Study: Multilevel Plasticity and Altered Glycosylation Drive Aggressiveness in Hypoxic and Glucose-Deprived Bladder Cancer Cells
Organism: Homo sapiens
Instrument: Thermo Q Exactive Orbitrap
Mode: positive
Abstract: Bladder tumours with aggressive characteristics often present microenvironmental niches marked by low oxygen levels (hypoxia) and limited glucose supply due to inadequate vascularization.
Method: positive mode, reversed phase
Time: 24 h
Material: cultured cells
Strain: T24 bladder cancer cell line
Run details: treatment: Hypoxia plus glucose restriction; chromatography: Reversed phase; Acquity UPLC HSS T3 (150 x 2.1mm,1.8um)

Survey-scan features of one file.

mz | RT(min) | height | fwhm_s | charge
204.0003 | 4.04 | 6.4e4 | 13 | -
335.1058 | 4.07 | 1.9e5 | 5 | -
160.0427 | 4.07 | 1.6e5 | 5 | -
176.0707 | 4.07 | 9.8e4 | 5 | -
128.5140 | 4.07 | 7.7e4 | 20 | -
117.0913 | 4.07 | 6.5e4 | 18 | -
288.9066 | 4.07 | 5.7e4 | 14 | -
135.9794 | 4.09 | 2.2e5 | 45 | -
119.0495 | 4.09 | 1.3e5 | 20 | -
113.9600 | 4.11 | 1.8e5 | 26 | -
325.9205 | 4.11 | 1.2e5 | 188 | -
83.0395 | 4.11 | 9.1e4 | 203 | -
182.9767 | 4.11 | 7.5e4 | 25 | -
125.9815 | 4.11 | 7.3e4 | 13 | -
204.1020 | 4.13 | 1.4e5 | 113 | -
146.0386 | 4.13 | 8.5e4 | 95 | -
157.9739 | 4.13 | 6.7e4 | 18 | -
195.1743 | 4.13 | 6.1e4 | 23 | -
204.1384 | 4.15 | 2.3e5 | 10 | -
253.0633 | 4.15 | 2.2e5 | 9 | -
255.9386 | 4.15 | 2.0e5 | 205 | -
155.0420 | 4.15 | 1.4e5 | 20 | -
217.0470 | 4.15 | 7.2e4 | 37 | -
211.1692 | 4.15 | 6.9e4 | 16 | -
130.0434 | 4.15 | 6.8e4 | 15 | -
225.1096 | 4.15 | 6.6e4 | 8 | -
140.4882 | 4.15 | 6.3e4 | 14 | -
191.9775 | 4.15 | 6.2e4 | 18 | -
134.0394 | 4.15 | 6.0e4 | 8 | -
90.0749 | 4.15 | 5.7e4 | 6 | -
141.0508 | 4.17 | 1.3e5 | 374 | -
246.2216 | 4.17 | 8.8e4 | 6 | -
109.0765 | 4.17 | 7.1e4 | 13 | -
168.1244 | 4.17 | 6.2e4 | 14 | -
123.0554 | 4.17 | 5.9e4 | 15 | -
445.1200 | 4.17 | 5.3e4 | 8 | -
165.9829 | 4.21 | 2.2e5 | 269 | -
124.0760 | 4.21 | 6.8e4 | 5 | -
379.0836 | 4.23 | 7.0e4 | 25 | -
163.4910 | 4.23 | 6.7e4 | 15 | -
182.9938 | 4.23 | 6.5e4 | 31 | -
295.9683 | 4.23 | 6.3e4 | 21 | -
200.0830 | 4.25 | 7.3e4 | 20 | -
154.9966 | 4.27 | 1.8e5 | 299 | -
302.1443 | 4.27 | 1.3e5 | 170 | -
113.9511 | 4.27 | 8.3e4 | 25 | -
127.9820 | 4.27 | 8.2e4 | 137 | -
289.9268 | 4.27 | 7.5e4 | 100 | -
149.0296 | 4.27 | 6.7e4 | 9 | -
80.0253 | 4.27 | 5.8e4 | 9 | -
83.0382 | 4.30 | 1.7e5 | 366 | -
113.9605 | 4.30 | 1.6e5 | 9 | -
154.9850 | 4.30 | 1.4e5 | 5 | -
110.0250 | 4.30 | 1.2e5 | 28 | -
141.1273 | 4.30 | 7.8e4 | 24 | -
177.0911 | 4.30 | 7.5e4 | 77 | -
213.9829 | 4.30 | 6.3e4 | 20 | -
179.1431 | 4.30 | 6.2e4 | 33 | -
142.9764 | 4.32 | 2.9e5 | 400 | -
191.1039 | 4.32 | 1.2e5 | 29 | -
309.9481 | 4.32 | 8.0e4 | 53 | -
74.0330 | 4.32 | 7.5e4 | 13 | -
126.9556 | 4.32 | 7.5e4 | 18 | -
138.0630 | 4.32 | 7.4e4 | 19 | -
110.1049 | 4.32 | 6.8e4 | 45 | -
229.8929 | 4.32 | 5.1e4 | 9 | -
133.1013 | 4.34 | 3.1e5 | 59 | -
135.9790 | 4.34 | 2.1e5 | 40 | -
113.9313 | 4.34 | 1.8e5 | 40 | -
154.9382 | 4.34 | 1.5e5 | 46 | -
89.0604 | 4.34 | 7.0e4 | 26 | -
125.9911 | 4.36 | 7.4e4 | 89 | -
151.1118 | 4.38 | 3.3e5 | 283 | -
159.1167 | 4.38 | 7.0e4 | 11 | -
288.9066 | 4.40 | 6.6e4 | 13 | -
129.9588 | 4.42 | 3.1e5 | 278 | -
327.9182 | 4.42 | 2.8e5 | 154 | -
169.0859 | 4.42 | 6.9e4 | 24 | -
93.0705 | 4.42 | 5.7e4 | 24 | -
161.0502 | 4.44 | 1.8e5 | 171 | -
268.0629 | 4.44 | 1.5e5 | 8 | -
252.0906 | 4.44 | 8.9e4 | 5 | -
154.9849 | 4.44 | 8.6e4 | 5 | -
153.9983 | 4.44 | 6.9e4 | 28 | -
98.5071 | 4.44 | 6.2e4 | 13 | -
170.1176 | 4.46 | 1.6e5 | 14 | -
154.9840 | 4.46 | 1.4e5 | 55 | -
113.9600 | 4.46 | 1.3e5 | 48 | -
209.1536 | 4.46 | 9.1e4 | 51 | -
321.8988 | 4.46 | 5.5e4 | 13 | -
136.0638 | 4.48 | 2.0e5 | 26 | -
83.5177 | 4.48 | 1.3e5 | 301 | -
126.0241 | 4.48 | 9.1e4 | 138 | -
528.4986 | 4.48 | 8.8e4 | 16 | -
225.1095 | 4.48 | 8.0e4 | 11 | -
168.1244 | 4.48 | 7.8e4 | 36 | -
298.0736 | 4.48 | 7.3e4 | 5 | -
98.5386 | 4.48 | 7.2e4 | 78 | -
126.0054 | 4.48 | 6.7e4 | 19 | -
167.0701 | 4.48 | 6.0e4 | 9 | -
